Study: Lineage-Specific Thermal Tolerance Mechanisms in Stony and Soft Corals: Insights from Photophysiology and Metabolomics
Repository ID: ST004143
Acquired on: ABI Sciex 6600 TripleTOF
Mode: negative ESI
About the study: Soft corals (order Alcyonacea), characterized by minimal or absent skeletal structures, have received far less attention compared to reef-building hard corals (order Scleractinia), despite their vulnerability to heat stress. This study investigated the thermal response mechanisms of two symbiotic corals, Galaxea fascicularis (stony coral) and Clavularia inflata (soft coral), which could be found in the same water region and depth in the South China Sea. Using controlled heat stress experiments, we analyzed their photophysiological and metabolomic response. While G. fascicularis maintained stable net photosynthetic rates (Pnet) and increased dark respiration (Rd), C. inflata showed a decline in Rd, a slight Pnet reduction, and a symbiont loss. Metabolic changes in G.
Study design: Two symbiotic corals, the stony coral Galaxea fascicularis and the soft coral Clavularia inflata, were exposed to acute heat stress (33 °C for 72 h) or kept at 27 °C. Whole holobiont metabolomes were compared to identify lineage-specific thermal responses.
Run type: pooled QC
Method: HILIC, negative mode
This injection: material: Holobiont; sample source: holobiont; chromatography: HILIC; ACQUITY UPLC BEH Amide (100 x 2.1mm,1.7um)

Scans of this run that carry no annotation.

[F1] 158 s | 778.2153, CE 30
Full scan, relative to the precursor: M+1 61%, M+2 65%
strong (>30%): 643.1638
medium (5-30%): 607.1803
weak (<5%): 134.0463 531.1739 742.2354

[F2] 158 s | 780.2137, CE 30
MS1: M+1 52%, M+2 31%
strong (>30%): 645.1643
weak (<5%): 134.0475 607.1864 609.1764 644.1602 742.2442 744.2355

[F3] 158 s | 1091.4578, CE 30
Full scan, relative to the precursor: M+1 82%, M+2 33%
strong (>30%): 1091.4653
medium (5-30%): 483.2711
weak (<5%): 481.2648 645.1530 645.1772

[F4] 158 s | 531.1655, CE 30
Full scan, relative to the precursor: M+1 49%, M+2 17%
strong (>30%): 531.1652
weak (<5%): 167.0885 255.2384 256.2410 271.0802 481.3093 481.3342 483.3135 495.2328

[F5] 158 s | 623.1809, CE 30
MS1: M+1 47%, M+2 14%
strong (>30%): 623.1780
weak (<5%): 356.9871 435.5041 520.1644 547.1536 547.1639 564.1537 579.1882 587.2014 621.1903

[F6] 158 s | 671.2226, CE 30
strong (>30%): 61.9885 535.1708 611.1911 623.1735
medium (5-30%): 512.2510 533.1846 534.1685 548.2391 555.2943 597.1555
weak (<5%): 566.1904

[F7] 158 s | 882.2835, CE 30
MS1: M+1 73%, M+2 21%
strong (>30%): 850.2662 882.2908
medium (5-30%): 242.0574 274.0829 832.6283
weak (<5%): 262.7843

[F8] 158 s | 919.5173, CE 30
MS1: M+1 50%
strong (>30%): 919.5211
weak (<5%): 607.3292 655.3283 883.5213 883.5450

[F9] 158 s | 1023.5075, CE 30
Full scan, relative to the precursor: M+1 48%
strong (>30%): 1023.5085
medium (5-30%): 919.5178 919.5403 987.5334
weak (<5%): 297.1777 315.1960 397.1517 415.1494 667.2883 713.3260 951.5073 987.5129

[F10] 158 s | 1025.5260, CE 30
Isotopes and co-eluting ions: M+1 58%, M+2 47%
strong (>30%): 1025.5309
weak (<5%): 289.1780 315.1895 397.1253 415.1474 655.3274 695.3452 699.3672 713.3285 713.3569 971.5336 989.4225 989.5328 989.5461

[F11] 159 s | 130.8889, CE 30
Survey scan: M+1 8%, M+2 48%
strong (>30%): 130.8929

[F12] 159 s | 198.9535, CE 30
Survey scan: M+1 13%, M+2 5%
strong (>30%): 42.9998 180.9416

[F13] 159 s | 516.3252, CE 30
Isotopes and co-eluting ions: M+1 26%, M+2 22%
strong (>30%): 466.3299
weak (<5%): 148.0067 464.3088

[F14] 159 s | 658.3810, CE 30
strong (>30%): 141.0597 466.3309 466.3491 578.1740 578.1923 608.3724 608.3915 622.1700
medium (5-30%): 140.0053 520.1884 546.1394 563.1575 590.3754

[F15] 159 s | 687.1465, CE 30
strong (>30%): 575.1551 651.1866 658.4997
medium (5-30%): 651.1185 651.1510
weak (<5%): 141.0556

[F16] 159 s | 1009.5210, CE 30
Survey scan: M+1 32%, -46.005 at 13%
strong (>30%): 1009.5345
medium (5-30%): 973.5547 1009.5084

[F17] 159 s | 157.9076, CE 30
strong (>30%): 61.9902

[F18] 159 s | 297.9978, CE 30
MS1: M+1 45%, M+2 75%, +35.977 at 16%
strong (>30%): 152.0343
medium (5-30%): 254.0053

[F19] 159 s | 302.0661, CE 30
strong (>30%): 87.9718

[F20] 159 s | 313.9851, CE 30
strong (>30%): 198.9500 257.9322 259.9248
medium (5-30%): 131.9554 143.9551 143.9880 156.0348 159.9470

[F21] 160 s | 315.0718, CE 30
strong (>30%): 146.8641 183.0212 198.0379 217.0609 244.0709 245.0578 258.9208
medium (5-30%): 198.0191 226.0263 255.2402 272.0667

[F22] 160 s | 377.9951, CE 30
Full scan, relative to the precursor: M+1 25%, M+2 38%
strong (>30%): 110.9586 129.9922 133.0048 159.0199 243.9764
medium (5-30%): 110.9683 136.9798 186.0297 187.0941 208.9559 216.9627 263.0051

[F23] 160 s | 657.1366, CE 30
strong (>30%): 657.1412
medium (5-30%): 519.1719 545.1452 562.1544 577.1678 581.1199 621.1533
weak (<5%): 140.0119 545.1261 547.1535 562.1292 621.1348

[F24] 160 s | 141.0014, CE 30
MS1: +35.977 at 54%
strong (>30%): 59.0154
weak (<5%): 79.9585

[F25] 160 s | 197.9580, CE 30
strong (>30%): 162.8354
medium (5-30%): 42.0043 59.0158 61.9881

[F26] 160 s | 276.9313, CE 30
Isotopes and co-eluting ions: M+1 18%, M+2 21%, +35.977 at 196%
strong (>30%): 258.9227
medium (5-30%): 79.9598 189.0194 240.9072

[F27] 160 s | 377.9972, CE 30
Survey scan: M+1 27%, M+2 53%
strong (>30%): 85.9643 110.9592 129.9900 133.0102 136.9769 159.0165 159.0242 166.9525
medium (5-30%): 180.9634 186.0273 216.9644 243.9946

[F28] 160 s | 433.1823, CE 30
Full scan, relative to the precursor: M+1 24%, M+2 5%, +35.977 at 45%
strong (>30%): 379.1600 397.2620
medium (5-30%): 59.0131 180.0321 193.9799 235.1074
weak (<5%): 226.0769

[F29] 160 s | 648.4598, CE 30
strong (>30%): 648.4591
medium (5-30%): 201.1504 464.3309 534.1721
weak (<5%): 464.3104 552.1807 610.1771

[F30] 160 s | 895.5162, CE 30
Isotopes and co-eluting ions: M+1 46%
strong (>30%): 895.5143
medium (5-30%): 859.5128
weak (<5%): 607.3284 648.4592 892.6548

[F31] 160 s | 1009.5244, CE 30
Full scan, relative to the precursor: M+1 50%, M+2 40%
strong (>30%): 1009.5323
medium (5-30%): 897.5287
weak (<5%): 897.4850 971.5173

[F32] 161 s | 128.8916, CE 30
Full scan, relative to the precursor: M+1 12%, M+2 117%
strong (>30%): 128.8911

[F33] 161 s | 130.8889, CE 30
strong (>30%): 130.8900

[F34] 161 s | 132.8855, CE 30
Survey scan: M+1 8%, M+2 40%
strong (>30%): 97.9312 132.8856

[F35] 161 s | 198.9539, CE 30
strong (>30%): 42.9993 116.9302

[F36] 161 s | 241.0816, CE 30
strong (>30%): 75.0101 225.0294

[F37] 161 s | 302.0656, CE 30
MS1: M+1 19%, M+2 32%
strong (>30%): 106.0299

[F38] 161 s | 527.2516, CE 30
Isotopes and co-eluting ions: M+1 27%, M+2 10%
strong (>30%): 527.2546
weak (<5%): 225.0109

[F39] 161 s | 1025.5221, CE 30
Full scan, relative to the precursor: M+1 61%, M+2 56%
strong (>30%): 1025.5327
weak (<5%): 289.1914 297.1818 301.2164 315.1901 397.1333 415.1454 527.2531 673.3541 699.3600 713.3270 971.5176 971.5505 989.5573

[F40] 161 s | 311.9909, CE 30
strong (>30%): 177.9294 197.0598 229.9633 249.9563 257.9294
medium (5-30%): 135.9164 141.9526 220.9150

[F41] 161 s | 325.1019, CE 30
strong (>30%): 130.0858 141.1057 169.0979 197.0918 213.0840 223.9931
medium (5-30%): 41.9982 99.0197 130.8884 135.0933 146.8639 156.0289 171.1021 213.0981

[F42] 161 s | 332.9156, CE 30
strong (>30%): 258.9217
medium (5-30%): 260.9143 260.9283
weak (<5%): 125.9443 232.9231

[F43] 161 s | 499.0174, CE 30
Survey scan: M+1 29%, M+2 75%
strong (>30%): 166.0136 203.9384 205.9518 324.9519 356.9745 409.9881 431.0118
medium (5-30%): 70.9465 94.9348 163.9544 246.9881 384.9724 431.0424

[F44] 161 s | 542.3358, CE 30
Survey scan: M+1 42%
strong (>30%): 492.3396
medium (5-30%): 246.9639 248.9781 250.9749 301.9776 354.9887 407.9916 466.3098 506.1696
weak (<5%): 193.9818 492.3619

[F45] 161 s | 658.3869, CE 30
strong (>30%): 141.0543 466.3255 546.1378 547.1533 563.1657 578.1778 590.1617 590.3765 608.3905 622.1697
medium (5-30%): 140.0117 563.1417 578.1630 578.2515

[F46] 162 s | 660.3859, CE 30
strong (>30%): 546.1542 624.1699 658.4872
medium (5-30%): 141.0583 143.0574 608.3819 608.3947 622.1396 624.1994

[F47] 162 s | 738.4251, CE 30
strong (>30%): 688.4146 688.4575

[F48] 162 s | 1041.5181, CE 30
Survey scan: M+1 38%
strong (>30%): 1041.5253
medium (5-30%): 397.1364

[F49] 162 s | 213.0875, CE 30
strong (>30%): 96.9601

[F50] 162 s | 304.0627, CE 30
strong (>30%): 146.8646

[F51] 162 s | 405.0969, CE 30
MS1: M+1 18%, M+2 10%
strong (>30%): 166.0144 212.0546
weak (<5%): 184.9998 198.0458

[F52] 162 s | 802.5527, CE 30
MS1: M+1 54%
strong (>30%): 752.5627 784.5296 802.5529
medium (5-30%): 750.5423 784.5548 784.5814
weak (<5%): 303.2387 347.2538

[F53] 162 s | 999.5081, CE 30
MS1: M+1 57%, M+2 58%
strong (>30%): 999.5125
medium (5-30%): 945.5306
weak (<5%): 275.2007 289.1779 297.1949 397.1320 647.3262 669.3159 673.3366 687.3044 695.3572 802.5630 945.4752 945.5813

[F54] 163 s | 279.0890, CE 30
strong (>30%): 42.0016 112.0423 146.8587 224.9534
medium (5-30%): 110.0224

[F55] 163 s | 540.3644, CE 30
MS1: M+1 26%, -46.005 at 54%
strong (>30%): 466.3115 466.3353
medium (5-30%): 490.3138 490.3340
weak (<5%): 377.2412

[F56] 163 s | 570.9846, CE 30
strong (>30%): 248.9828 301.9859 305.9739 355.9833
medium (5-30%): 87.9717 142.9675 195.9735 303.9717

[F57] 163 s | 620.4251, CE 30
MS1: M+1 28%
strong (>30%): 201.1501 327.2301 620.4295
medium (5-30%): 546.3309 546.3548
weak (<5%): 59.0150 173.1270 218.1035 229.1911 283.2449 283.2618 436.2788

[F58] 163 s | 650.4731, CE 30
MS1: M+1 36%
strong (>30%): 614.2282 650.4710
medium (5-30%): 201.1451 356.9901 614.3288 614.3491 620.4349
weak (<5%): 570.3079

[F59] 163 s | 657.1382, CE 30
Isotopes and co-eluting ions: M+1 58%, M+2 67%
strong (>30%): 657.1396
medium (5-30%): 562.1469
weak (<5%): 140.0039 518.1655 519.1619 545.1292 545.1437 546.1604 547.1686 562.1866 577.1656 621.1797

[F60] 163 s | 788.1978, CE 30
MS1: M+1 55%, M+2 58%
strong (>30%): 609.1617 610.1700 645.1330 788.1981
medium (5-30%): 533.1538 610.1965 657.1280 657.1381 662.1685 676.1390 738.3098 750.1957 752.1895 752.2256

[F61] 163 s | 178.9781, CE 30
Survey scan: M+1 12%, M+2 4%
strong (>30%): 59.0150

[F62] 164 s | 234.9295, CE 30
strong (>30%): 90.0243

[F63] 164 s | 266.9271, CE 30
strong (>30%): 66.0000 148.8620 149.0318
medium (5-30%): 185.0171

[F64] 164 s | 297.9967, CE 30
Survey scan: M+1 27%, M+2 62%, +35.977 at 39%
strong (>30%): 70.9459 254.0096
medium (5-30%): 146.9503

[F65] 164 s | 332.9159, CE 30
strong (>30%): 258.9248 260.9195

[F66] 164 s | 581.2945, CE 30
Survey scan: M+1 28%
strong (>30%): 581.2966
medium (5-30%): 493.3499

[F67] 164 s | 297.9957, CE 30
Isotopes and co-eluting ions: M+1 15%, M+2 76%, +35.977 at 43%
strong (>30%): 70.9430 253.9984

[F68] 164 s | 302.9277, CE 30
strong (>30%): 43.0036

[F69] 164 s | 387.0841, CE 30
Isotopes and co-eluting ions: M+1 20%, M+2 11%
strong (>30%): 182.0163 184.9884 212.0464 351.2170
medium (5-30%): 92.9260 166.0226

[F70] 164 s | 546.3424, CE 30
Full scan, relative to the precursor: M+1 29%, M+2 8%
strong (>30%): 283.2423 327.2276 494.3395 494.3588
medium (5-30%): 72.9929 218.1040 250.9715 496.3514
weak (<5%): 78.9621 496.3670

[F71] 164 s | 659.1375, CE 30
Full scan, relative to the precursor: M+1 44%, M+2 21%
strong (>30%): 659.1323
medium (5-30%): 547.1575 577.1606 623.1722 657.4922
weak (<5%): 140.0089 514.0200 564.1653 621.1755 621.2070

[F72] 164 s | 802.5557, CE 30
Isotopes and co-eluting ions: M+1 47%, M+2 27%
strong (>30%): 784.5460 802.5612
medium (5-30%): 750.5219 752.5723
weak (<5%): 303.2298 347.2507 365.2583 365.2744 555.2827 690.1404 752.5463 784.6162 799.9934

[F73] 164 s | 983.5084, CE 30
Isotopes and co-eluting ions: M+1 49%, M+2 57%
strong (>30%): 983.5188
weak (<5%): 415.1399 802.5482 802.5893

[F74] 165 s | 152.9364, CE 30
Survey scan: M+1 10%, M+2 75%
strong (>30%): 78.9578 108.9469

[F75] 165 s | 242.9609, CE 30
strong (>30%): 41.9977

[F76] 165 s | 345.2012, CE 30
strong (>30%): 59.0153 74.0234 163.0732 282.9575
medium (5-30%): 130.0882 208.1367

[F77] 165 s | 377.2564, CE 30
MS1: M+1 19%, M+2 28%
strong (>30%): 111.0471 123.0803 167.0704

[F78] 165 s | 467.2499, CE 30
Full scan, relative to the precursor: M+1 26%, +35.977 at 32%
strong (>30%): 126.9376 195.9667 239.1016 240.1677 242.1054 284.1543 406.2742 406.2898
medium (5-30%): 130.0863 130.0938 167.0894 200.9335 257.1077

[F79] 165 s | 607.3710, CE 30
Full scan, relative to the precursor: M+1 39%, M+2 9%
strong (>30%): 492.3438 580.3542 580.3717
medium (5-30%): 385.9655 520.3438 544.3375 557.3508

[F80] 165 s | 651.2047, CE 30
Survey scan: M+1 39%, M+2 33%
strong (>30%): 613.2248 615.2300
medium (5-30%): 356.9881 358.9919
weak (<5%): 376.9930 577.2466

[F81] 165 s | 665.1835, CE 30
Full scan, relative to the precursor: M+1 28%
strong (>30%): 372.9676 629.2128
medium (5-30%): 226.9089 390.9768 578.3071 613.2172
weak (<5%): 615.2232 629.2670

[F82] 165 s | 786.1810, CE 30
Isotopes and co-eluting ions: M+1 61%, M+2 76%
strong (>30%): 674.1435 750.2043
weak (<5%): 534.1549 535.1586 571.1263 629.2723 637.1510 750.2876

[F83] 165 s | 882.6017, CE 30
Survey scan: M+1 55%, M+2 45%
strong (>30%): 832.5984 832.6292 882.5988
medium (5-30%): 674.1135 750.2118 808.6476 814.5895 832.5330
weak (<5%): 814.6237

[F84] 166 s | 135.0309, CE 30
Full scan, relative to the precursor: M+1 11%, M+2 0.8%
strong (>30%): 65.0153 92.0269
medium (5-30%): 66.0097 99.9267 106.0310 135.0322
weak (<5%): 64.0053 133.0233

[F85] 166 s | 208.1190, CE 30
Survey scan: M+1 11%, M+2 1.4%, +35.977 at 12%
strong (>30%): 41.9989
medium (5-30%): 52.0205

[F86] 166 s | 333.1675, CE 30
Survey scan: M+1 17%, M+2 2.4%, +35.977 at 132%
strong (>30%): 208.1228 258.9187 260.9175
medium (5-30%): 41.9995 52.0220 112.0911 155.0940 198.9572
weak (<5%): 232.9177

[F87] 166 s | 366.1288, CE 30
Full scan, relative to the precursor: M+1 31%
strong (>30%): 124.0443
medium (5-30%): 41.9968

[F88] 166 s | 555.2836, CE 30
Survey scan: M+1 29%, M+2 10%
strong (>30%): 555.2856
weak (<5%): 225.0065

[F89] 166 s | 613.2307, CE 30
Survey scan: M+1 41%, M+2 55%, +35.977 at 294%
strong (>30%): 555.2789
medium (5-30%): 356.9845 613.2239
weak (<5%): 375.0112

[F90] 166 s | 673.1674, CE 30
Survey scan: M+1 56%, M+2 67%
strong (>30%): 673.1704
medium (5-30%): 561.1247 578.1688 593.2279 613.2126 637.1396 637.1706 637.1900
weak (<5%): 546.1411 561.1962 578.2021 593.1768 613.2319 671.0256

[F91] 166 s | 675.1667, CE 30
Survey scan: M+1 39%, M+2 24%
strong (>30%): 675.1639
medium (5-30%): 550.1888 561.1346 563.1575 593.2349 595.2161 615.2162 615.2476 637.1380 637.1924 639.1902
weak (<5%): 407.9930 531.1807 639.1604
